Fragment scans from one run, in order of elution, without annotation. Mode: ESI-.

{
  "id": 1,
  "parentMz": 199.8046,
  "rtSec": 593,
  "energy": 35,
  "mass_to_charge": [61.987,123.166,133.902,198.004],
  "intensity": [999,330,299,259]
}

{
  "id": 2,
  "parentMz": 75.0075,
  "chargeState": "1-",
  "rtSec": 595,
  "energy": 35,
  "mass_to_charge": [59.045,59.966,61.578,67.691,72.202,75.008],
  "intensity": [92,580,112,105,135,999]
}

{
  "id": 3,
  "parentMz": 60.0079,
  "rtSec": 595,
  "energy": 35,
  "mass_to_charge": [59.984,60.008],
  "intensity": [381,999]
}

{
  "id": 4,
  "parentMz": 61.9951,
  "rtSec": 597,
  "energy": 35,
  "mass_to_charge": [61.987,61.995],
  "intensity": [999,183]
}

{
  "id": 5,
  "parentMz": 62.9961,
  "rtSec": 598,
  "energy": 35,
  "mass_to_charge": [60.992,62.996],
  "intensity": [7,999]
}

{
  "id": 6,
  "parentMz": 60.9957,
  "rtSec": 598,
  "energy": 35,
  "mass_to_charge": [60.992],
  "intensity": [999]
}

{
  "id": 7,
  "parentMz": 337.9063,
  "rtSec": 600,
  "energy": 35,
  "mass_to_charge": [83.064,95.879,101.883,216.140,216.151,216.175,216.200,240.959,248.973,278.769],
  "intensity": [34,37,36,47,65,614,54,32,999,38]
}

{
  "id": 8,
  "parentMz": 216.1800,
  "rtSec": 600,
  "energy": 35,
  "mass_to_charge": [58.893,73.091,98.993,106.979,145.865],
  "intensity": [999,798,876,872,723]
}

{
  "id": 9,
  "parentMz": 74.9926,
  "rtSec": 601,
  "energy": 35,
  "mass_to_charge": [50.907,54.728,59.966,61.756,63.821,67.862,71.076,74.993],
  "intensity": [14,19,85,18,16,16,15,999]
}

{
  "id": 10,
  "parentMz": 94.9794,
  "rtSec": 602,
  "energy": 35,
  "mass_to_charge": [76.969,94.979],
  "intensity": [999,490]
}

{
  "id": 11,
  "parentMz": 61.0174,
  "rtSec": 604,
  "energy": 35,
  "mass_to_charge": [60.992],
  "intensity": [999]
}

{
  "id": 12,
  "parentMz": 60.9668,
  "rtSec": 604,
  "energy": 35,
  "mass_to_charge": [60.992],
  "intensity": [999]
}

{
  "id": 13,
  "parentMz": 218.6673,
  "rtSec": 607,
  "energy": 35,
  "mass_to_charge": [52.901,90.111,97.928,117.052,123.071,132.006,160.885,206.883,215.183],
  "intensity": [807,725,852,817,743,981,841,999,775]
}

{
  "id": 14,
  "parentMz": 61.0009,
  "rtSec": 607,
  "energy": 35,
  "mass_to_charge": [60.992],
  "intensity": [999]
}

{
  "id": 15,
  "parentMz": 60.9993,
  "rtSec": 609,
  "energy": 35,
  "mass_to_charge": [60.992],
  "intensity": [999]
}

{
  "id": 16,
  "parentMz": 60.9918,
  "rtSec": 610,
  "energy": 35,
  "mass_to_charge": [60.992],
  "intensity": [999]
}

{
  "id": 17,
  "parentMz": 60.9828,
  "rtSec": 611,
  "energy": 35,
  "mass_to_charge": [60.992],
  "intensity": [999]
}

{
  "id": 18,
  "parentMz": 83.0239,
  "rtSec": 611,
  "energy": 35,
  "mass_to_charge": [68.000,83.024],
  "intensity": [29,999]
}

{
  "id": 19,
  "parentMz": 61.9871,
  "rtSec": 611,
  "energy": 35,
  "mass_to_charge": [61.987,61.995],
  "intensity": [999,198]
}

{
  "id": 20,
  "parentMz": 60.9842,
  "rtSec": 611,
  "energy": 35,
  "mass_to_charge": [60.992],
  "intensity": [999]
}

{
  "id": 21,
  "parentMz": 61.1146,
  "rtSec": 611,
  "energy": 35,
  "mass_to_charge": [60.992],
  "intensity": [999]
}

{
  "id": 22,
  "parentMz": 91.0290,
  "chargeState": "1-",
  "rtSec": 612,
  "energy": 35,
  "mass_to_charge": [50.002,59.966,64.018,67.091,74.990,75.961,91.029],
  "intensity": [200,140,32,30,999,41,482]
}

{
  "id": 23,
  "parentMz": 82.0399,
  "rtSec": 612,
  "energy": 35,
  "mass_to_charge": [55.051,63.060,63.893,65.997,66.008,82.040],
  "intensity": [111,99,115,169,155,999]
}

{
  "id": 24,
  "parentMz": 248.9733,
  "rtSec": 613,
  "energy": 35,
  "mass_to_charge": [248.973],
  "intensity": [999]
}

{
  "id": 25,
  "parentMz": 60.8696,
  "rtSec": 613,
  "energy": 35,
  "mass_to_charge": [60.967,60.992],
  "intensity": [6,999]
}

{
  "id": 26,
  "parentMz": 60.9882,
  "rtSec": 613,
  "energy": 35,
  "mass_to_charge": [60.967,60.992],
  "intensity": [6,999]
}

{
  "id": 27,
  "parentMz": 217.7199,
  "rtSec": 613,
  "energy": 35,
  "mass_to_charge": [51.547,58.514,99.374,103.224,107.706,129.492,158.486,179.675],
  "intensity": [879,752,809,867,834,999,919,820]
}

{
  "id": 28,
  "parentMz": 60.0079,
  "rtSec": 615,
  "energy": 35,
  "mass_to_charge": [59.984,60.008],
  "intensity": [446,999]
}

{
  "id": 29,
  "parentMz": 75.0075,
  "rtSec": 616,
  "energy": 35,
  "mass_to_charge": [50.102,52.984,59.966,60.317,65.694,68.087],
  "intensity": [231,262,999,196,184,229]
}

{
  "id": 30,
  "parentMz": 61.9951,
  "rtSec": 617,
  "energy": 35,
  "mass_to_charge": [61.987,61.995],
  "intensity": [999,185]
}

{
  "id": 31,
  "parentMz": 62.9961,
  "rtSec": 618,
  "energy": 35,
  "mass_to_charge": [62.996],
  "intensity": [999]
}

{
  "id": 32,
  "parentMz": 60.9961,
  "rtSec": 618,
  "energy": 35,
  "mass_to_charge": [60.967,60.992],
  "intensity": [5,999]
}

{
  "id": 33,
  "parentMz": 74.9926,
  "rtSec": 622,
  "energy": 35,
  "mass_to_charge": [51.319,57.381,59.966,63.277,64.051,70.766,74.993],
  "intensity": [16,15,61,15,13,15,999]
}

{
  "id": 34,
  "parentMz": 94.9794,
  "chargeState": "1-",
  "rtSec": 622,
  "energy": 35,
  "mass_to_charge": [76.969,94.979],
  "intensity": [999,458]
}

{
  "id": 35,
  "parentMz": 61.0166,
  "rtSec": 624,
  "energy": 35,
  "mass_to_charge": [60.992],
  "intensity": [999]
}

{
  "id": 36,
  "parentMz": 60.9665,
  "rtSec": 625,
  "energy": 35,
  "mass_to_charge": [60.992],
  "intensity": [999]
}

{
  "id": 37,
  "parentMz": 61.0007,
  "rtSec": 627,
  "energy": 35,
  "mass_to_charge": [60.992],
  "intensity": [999]
}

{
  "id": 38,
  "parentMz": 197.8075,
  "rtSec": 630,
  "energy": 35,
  "mass_to_charge": [53.888,59.667,61.987,93.033,129.364,145.087,153.437,168.639],
  "intensity": [335,456,999,634,365,344,438,351]
}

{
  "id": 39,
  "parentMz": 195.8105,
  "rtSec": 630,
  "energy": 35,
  "mass_to_charge": [61.987,64.594,70.151,153.329,181.001],
  "intensity": [999,654,604,722,714]
}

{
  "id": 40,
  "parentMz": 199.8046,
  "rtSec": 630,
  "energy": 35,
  "mass_to_charge": [72.105,104.987,153.040,158.912,161.131,197.967],
  "intensity": [930,999,830,670,728,840]
}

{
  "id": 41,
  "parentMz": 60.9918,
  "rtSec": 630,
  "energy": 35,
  "mass_to_charge": [60.992],
  "intensity": [999]
}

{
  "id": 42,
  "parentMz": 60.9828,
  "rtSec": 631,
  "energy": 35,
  "mass_to_charge": [60.992],
  "intensity": [999]
}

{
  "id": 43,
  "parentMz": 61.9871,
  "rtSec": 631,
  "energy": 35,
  "mass_to_charge": [61.987,61.995],
  "intensity": [999,169]
}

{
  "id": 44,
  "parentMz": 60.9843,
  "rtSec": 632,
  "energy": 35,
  "mass_to_charge": [60.992],
  "intensity": [999]
}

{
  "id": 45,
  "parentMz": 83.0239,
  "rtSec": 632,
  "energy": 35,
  "mass_to_charge": [59.891,68.000,83.024],
  "intensity": [15,19,999]
}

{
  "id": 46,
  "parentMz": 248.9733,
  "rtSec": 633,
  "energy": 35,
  "mass_to_charge": [248.973],
  "intensity": [999]
}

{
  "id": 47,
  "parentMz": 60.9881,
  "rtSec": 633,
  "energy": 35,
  "mass_to_charge": [60.992],
  "intensity": [999]
}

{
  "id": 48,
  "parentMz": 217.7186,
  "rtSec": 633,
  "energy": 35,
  "mass_to_charge": [50.965,68.017,98.005,160.803,209.863],
  "intensity": [938,983,937,999,927]
}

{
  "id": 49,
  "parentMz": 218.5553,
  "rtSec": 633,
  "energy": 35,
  "mass_to_charge": [85.945,122.891,163.105,203.029],
  "intensity": [939,975,999,924]
}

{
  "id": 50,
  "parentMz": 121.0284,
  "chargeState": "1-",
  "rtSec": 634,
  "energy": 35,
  "mass_to_charge": [50.063,93.033,121.028],
  "intensity": [55,164,999]
}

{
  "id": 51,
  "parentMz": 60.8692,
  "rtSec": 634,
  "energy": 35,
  "mass_to_charge": [60.992],
  "intensity": [999]
}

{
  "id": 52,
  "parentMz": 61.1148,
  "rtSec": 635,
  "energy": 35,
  "mass_to_charge": [60.992],
  "intensity": [999]
}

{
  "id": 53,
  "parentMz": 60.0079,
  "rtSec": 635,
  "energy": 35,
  "mass_to_charge": [59.984,60.008],
  "intensity": [506,999]
}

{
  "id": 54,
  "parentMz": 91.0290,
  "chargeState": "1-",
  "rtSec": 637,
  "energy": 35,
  "mass_to_charge": [50.002,59.966,64.018,74.990,75.961,91.029],
  "intensity": [265,79,29,999,36,572]
}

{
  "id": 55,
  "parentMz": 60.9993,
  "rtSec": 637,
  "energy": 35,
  "mass_to_charge": [60.967,60.992],
  "intensity": [6,999]
}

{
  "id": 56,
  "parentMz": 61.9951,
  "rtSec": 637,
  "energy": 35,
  "mass_to_charge": [61.987,61.995],
  "intensity": [999,172]
}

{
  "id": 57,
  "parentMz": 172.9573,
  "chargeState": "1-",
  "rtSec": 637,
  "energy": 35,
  "mass_to_charge": [76.969,132.983,154.946,172.957],
  "intensity": [23,26,999,92]
}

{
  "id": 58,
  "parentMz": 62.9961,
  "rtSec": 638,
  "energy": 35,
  "mass_to_charge": [60.992,62.996],
  "intensity": [6,999]
}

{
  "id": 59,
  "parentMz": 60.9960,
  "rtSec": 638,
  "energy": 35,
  "mass_to_charge": [60.992],
  "intensity": [999]
}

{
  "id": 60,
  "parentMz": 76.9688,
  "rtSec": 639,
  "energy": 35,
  "mass_to_charge": [59.966,76.969],
  "intensity": [41,999]
}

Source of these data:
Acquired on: Thermo Scientific Q Exactive
Preparation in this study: Filtered particulate matter extracted by modified Bligh-Dyer (methanol/water and dichloromethane); HILIC separation, Q Exactive HF Orbitrap, negative mode; internal standards added before or after extraction.
Run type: pooled QC
This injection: ms instrument: QE HF Orbitrap; Pooled; material: Suspended Marine Particulate Matter; has internal standards: FALSE
Dataset: Glycine betaine uptake and metabolism in marine microbial communities
